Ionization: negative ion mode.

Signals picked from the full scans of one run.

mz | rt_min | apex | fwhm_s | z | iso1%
925.253 | 16.07 | 3.4e1 | 7 | - | -
1107.869 | 16.08 | 4.1e1 | 4 | - | -
708.470 | 16.08 | 2.9e1 | 7 | - | -
1147.899 | 16.08 | 2.3e1 | 6 | - | -
197.861 | 16.08 | 1.9e1 | 10 | - | -
184.867 | 16.08 | 5.0e1 | 9 | - | -
293.183 | 16.08 | 3.7e1 | 6 | - | -
695.508 | 16.08 | 1.0e1 | 6 | - | -
925.226 | 16.09 | 3.7e1 | 5 | - | -
198.863 | 16.09 | 1.9e1 | 5 | - | -
628.451 | 16.09 | 1.8e1 | 6 | - | -
686.495 | 16.10 | 6.5e1 | 6 | - | -
871.672 | 16.10 | 1.9e1 | 7 | - | -
424.391 | 16.11 | 3.8e1 | 5 | - | -
452.339 | 16.11 | 3.1e1 | 5 | - | -
789.551 | 16.11 | 2.4e1 | 6 | - | -
1102.852 | 16.11 | 1.5e1 | 3 | - | -
1134.849 | 16.12 | 4.3e1 | 7 | - | -
707.457 | 16.12 | 4.0e1 | 3 | - | -
915.671 | 16.12 | 3.1e1 | 5 | - | -
355.164 | 16.12 | 1.7e1 | 8 | - | -
1012.827 | 16.12 | 1.1e1 | 9 | - | -
1120.861 | 16.13 | 5.9e1 | 11 | - | -
453.336 | 16.13 | 3.6e1 | 5 | - | -
486.300 | 16.13 | 1.8e1 | 6 | - | -
805.624 | 16.14 | 5.6e1 | 14 | - | -
979.795 | 16.14 | 3.8e1 | 5 | - | -
437.345 | 16.14 | 3.6e1 | 6 | - | -
902.688 | 16.14 | 2.0e1 | 3 | - | -
967.790 | 16.14 | 1.6e1 | 7 | - | -
272.798 | 16.14 | 1.4e1 | 4 | - | -
146.929 | 16.14 | 9.1e0 | 3 | - | -
707.472 | 16.15 | 3.7e1 | 3 | - | -
198.868 | 16.15 | 2.3e1 | 7 | - | -
142.945 | 16.15 | 1.2e1 | 4 | - | -
687.485 | 16.16 | 1.7e1 | 5 | - | -
125.932 | 16.17 | 4.9e1 | 14 | - | -
216.854 | 16.17 | 3.6e1 | 6 | - | -
966.825 | 16.17 | 2.9e1 | 4 | - | -
1107.861 | 16.18 | 5.6e1 | 5 | - | -
697.506 | 16.18 | 4.9e1 | 6 | - | -
953.784 | 16.18 | 1.0e1 | 4 | - | -
452.344 | 16.18 | 3.9e1 | 5 | - | -
667.512 | 16.18 | 2.9e1 | 7 | - | -
681.461 | 16.18 | 2.4e1 | 5 | - | -
705.467 | 16.19 | 2.5e1 | 2 | - | -
529.299 | 16.19 | 2.3e1 | 4 | - | -
222.843 | 16.19 | 1.5e1 | 4 | - | -
599.422 | 16.19 | 1.4e1 | 5 | - | -
1158.804 | 16.19 | 1.2e1 | 4 | - | -
806.618 | 16.20 | 3.6e1 | 6 | - | -
1047.783 | 16.20 | 1.9e1 | 8 | - | -
929.680 | 16.20 | 1.3e1 | 5 | - | -
1002.261 | 16.20 | 1.2e1 | 4 | - | -
669.497 | 16.21 | 3.9e1 | 6 | - | -
134.898 | 16.21 | 3.4e1 | 41 | - | -
926.244 | 16.21 | 2.4e1 | 16 | - | -
702.524 | 16.21 | 1.4e1 | 5 | - | -
979.770 | 16.22 | 4.5e1 | 4 | - | -
136.895 | 16.22 | 1.3e1 | 6 | - | -
299.264 | 16.22 | 9.1e0 | 5 | - | -
1133.850 | 16.23 | 6.8e1 | 10 | - | -
572.431 | 16.23 | 4.7e1 | 3 | - | -
485.288 | 16.23 | 4.2e1 | 11 | - | -
1239.914 | 16.23 | 1.3e1 | 6 | - | -
697.497 | 16.24 | 4.5e1 | 3 | - | -
283.784 | 16.24 | 1.7e1 | 4 | - | -
381.288 | 16.24 | 1.6e1 | 6 | - | -
887.707 | 16.24 | 2.0e1 | 6 | - | -
101.935 | 16.25 | 6.2e1 | 61 | - | -
1107.882 | 16.25 | 6.0e1 | 5 | - | -
707.467 | 16.25 | 3.8e1 | 7 | - | -
395.265 | 16.25 | 3.6e1 | 5 | - | -
216.858 | 16.25 | 3.2e1 | 8 | - | -
997.808 | 16.25 | 1.7e1 | 9 | - | -
114.938 | 16.26 | 3.1e1 | 3 | - | -
925.224 | 16.26 | 2.8e1 | 7 | - | -
218.833 | 16.26 | 1.6e1 | 4 | - | -
454.347 | 16.26 | 9.3e0 | 5 | - | -
217.857 | 16.27 | 1.4e1 | 4 | - | -
1132.842 | 16.27 | 1.1e1 | 4 | - | -
915.683 | 16.28 | 3.3e1 | 4 | - | -
1013.828 | 16.28 | 2.0e1 | 7 | - | -
902.676 | 16.29 | 2.6e1 | 5 | - | -
1102.809 | 16.29 | 2.0e1 | 4 | - | -
951.790 | 16.29 | 3.0e1 | 7 | - | -
437.345 | 16.30 | 3.9e1 | 7 | - | -
409.278 | 16.30 | 3.5e1 | 7 | - | -
871.670 | 16.30 | 2.5e1 | 4 | - | -
807.635 | 16.30 | 2.5e1 | 9 | - | -
198.866 | 16.30 | 2.1e1 | 5 | - | -
888.696 | 16.30 | 1.8e1 | 4 | - | -
263.170 | 16.30 | 1.3e1 | 5 | - | -
882.713 | 16.30 | 1.0e1 | 2 | - | -
184.865 | 16.31 | 4.1e1 | 6 | - | -
669.510 | 16.31 | 4.1e1 | 6 | - | -
917.650 | 16.31 | 1.4e1 | 4 | - | -
197.860 | 16.31 | 1.4e1 | 4 | - | -
1148.878 | 16.32 | 3.6e1 | 9 | - | -
1135.862 | 16.32 | 3.3e1 | 8 | - | -
712.542 | 16.32 | 1.7e1 | 6 | - | -
686.501 | 16.33 | 6.5e1 | 5 | - | -
705.492 | 16.33 | 3.8e1 | 5 | - | -
980.796 | 16.33 | 3.6e1 | 9 | - | -
739.438 | 16.33 | 2.6e1 | 4 | - | -
1091.828 | 16.33 | 2.1e1 | 5 | - | -
681.449 | 16.34 | 2.1e1 | 6 | - | -
102.934 | 16.34 | 1.8e1 | 7 | - | -
1153.822 | 16.34 | 9.1e0 | 4 | - | -
144.925 | 16.35 | 6.3e1 | 9 | - | -
670.249 | 16.35 | 6.3e1 | 6 | - | -
659.255 | 16.35 | 4.2e1 | 3 | - | -
652.258 | 16.36 | 4.4e1 | 3 | - | -
688.258 | 16.36 | 3.1e1 | 3 | - | -
409.286 | 16.36 | 2.8e1 | 5 | - | -
686.237 | 16.37 | 4.5e1 | 3 | - | -
641.257 | 16.37 | 4.2e1 | 3 | - | -
701.252 | 16.37 | 3.8e1 | 3 | - | -
593.256 | 16.37 | 3.0e1 | 3 | - | -
765.525 | 16.37 | 2.6e1 | 4 | - | -
676.261 | 16.37 | 2.1e1 | 3 | - | -
695.497 | 16.37 | 1.1e1 | 3 | - | -
1134.856 | 16.38 | 5.0e1 | 5 | - | -
629.455 | 16.38 | 2.4e1 | 7 | - | -
543.450 | 16.39 | 2.2e1 | 3 | - | -
1149.883 | 16.39 | 2.0e1 | 4 | - | -
1121.875 | 16.40 | 5.0e1 | 11 | 1 | 41
763.461 | 16.40 | 4.9e1 | 4 | - | -
915.675 | 16.40 | 3.0e1 | 3 | - | -
1163.886 | 16.40 | 1.7e1 | 4 | - | -
1175.838 | 16.40 | 1.5e1 | 4 | - | -
884.510 | 16.40 | 1.1e1 | 4 | - | -
1025.484 | 16.41 | 5.5e1 | 3 | - | -
466.345 | 16.41 | 3.8e1 | 4 | - | -
925.240 | 16.41 | 2.6e1 | 4 | - | -
782.421 | 16.41 | 2.3e1 | 5 | - | -
847.645 | 16.41 | 1.6e1 | 4 | - | -
1129.826 | 16.41 | 1.2e1 | 4 | - | -
801.434 | 16.42 | 6.6e1 | 5 | - | -
887.699 | 16.42 | 3.0e1 | 4 | - | -
114.937 | 16.42 | 2.2e1 | 10 | - | -
1117.863 | 16.42 | 1.8e1 | 7 | - | -
1047.773 | 16.42 | 1.6e1 | 3 | - | -
783.431 | 16.43 | 3.5e1 | 6 | - | -
887.446 | 16.43 | 2.6e1 | 3 | - | -
706.476 | 16.43 | 2.5e1 | 4 | - | -
627.447 | 16.44 | 4.4e1 | 14 | - | -
184.866 | 16.44 | 2.9e1 | 5 | - | -
967.794 | 16.44 | 2.1e1 | 6 | - | -
1158.788 | 16.44 | 1.6e1 | 7 | - | -
1296.967 | 16.44 | 1.0e1 | 4 | - | -
979.771 | 16.45 | 5.8e1 | 6 | - | -
711.511 | 16.45 | 3.1e1 | 7 | - | -
931.687 | 16.45 | 1.4e1 | 3 | - | -
452.348 | 16.46 | 4.7e1 | 8 | - | -
1011.809 | 16.46 | 1.8e1 | 8 | 1 | 69
979.790 | 16.46 | 5.0e1 | 6 | - | -
981.792 | 16.46 | 2.5e1 | 6 | - | -
198.866 | 16.46 | 2.1e1 | 5 | - | -
1351.977 | 16.46 | 1.0e1 | 4 | - | -
655.502 | 16.47 | 5.7e1 | 4 | - | -
705.495 | 16.47 | 5.5e1 | 4 | - | -
1135.863 | 16.47 | 5.0e1 | 7 | 1 | 43
1103.831 | 16.48 | 2.5e1 | 6 | - | -
283.788 | 16.48 | 1.1e1 | 4 | - | -
437.341 | 16.49 | 5.0e1 | 6 | - | -
485.287 | 16.49 | 3.9e1 | 8 | - | -
1195.891 | 16.49 | 2.2e1 | 3 | - | -
965.804 | 16.50 | 6.3e1 | 21 | - | -
641.454 | 16.50 | 3.5e1 | 3 | - | -
543.445 | 16.50 | 1.5e1 | 7 | - | -
263.168 | 16.50 | 1.3e1 | 6 | - | -
102.939 | 16.51 | 2.9e1 | 7 | - | -
925.230 | 16.51 | 2.0e1 | 3 | - | -
949.762 | 16.51 | 1.2e1 | 3 | - | -
479.333 | 16.51 | 3.0e1 | 8 | - | -
134.899 | 16.51 | 2.9e1 | 19 | - | -
325.188 | 16.51 | 1.9e1 | 3 | - | -
695.488 | 16.51 | 1.6e1 | 3 | - | -
438.355 | 16.51 | 1.6e1 | 5 | - | -
574.977 | 16.51 | 1.6e1 | 4 | - | -
123.906 | 16.51 | 1.0e1 | 6 | - | -
691.556 | 16.52 | 1.3e1 | 4 | - | -
806.632 | 16.54 | 3.1e1 | 7 | - | -
1162.892 | 16.54 | 1.8e1 | 3 | - | -
482.340 | 16.54 | 1.7e1 | 6 | - | -
1103.845 | 16.55 | 3.1e1 | 7 | - | -
926.255 | 16.55 | 2.2e1 | 6 | - | -
117.930 | 16.56 | 5.4e1 | 3 | - | -
697.500 | 16.56 | 4.3e1 | 6 | - | -
657.425 | 16.56 | 3.3e1 | 5 | - | -
999.823 | 16.56 | 3.1e1 | 7 | - | -
699.501 | 16.56 | 2.5e1 | 3 | - | -
763.589 | 16.56 | 2.4e1 | 5 | - | -
985.786 | 16.56 | 1.8e1 | 8 | - | -
873.697 | 16.56 | 1.4e1 | 4 | - | -
523.343 | 16.57 | 3.6e1 | 7 | - | -
909.731 | 16.57 | 2.0e1 | 3 | - | -
1151.872 | 16.57 | 1.5e1 | 3 | - | -
641.441 | 16.57 | 4.0e1 | 12 | - | -
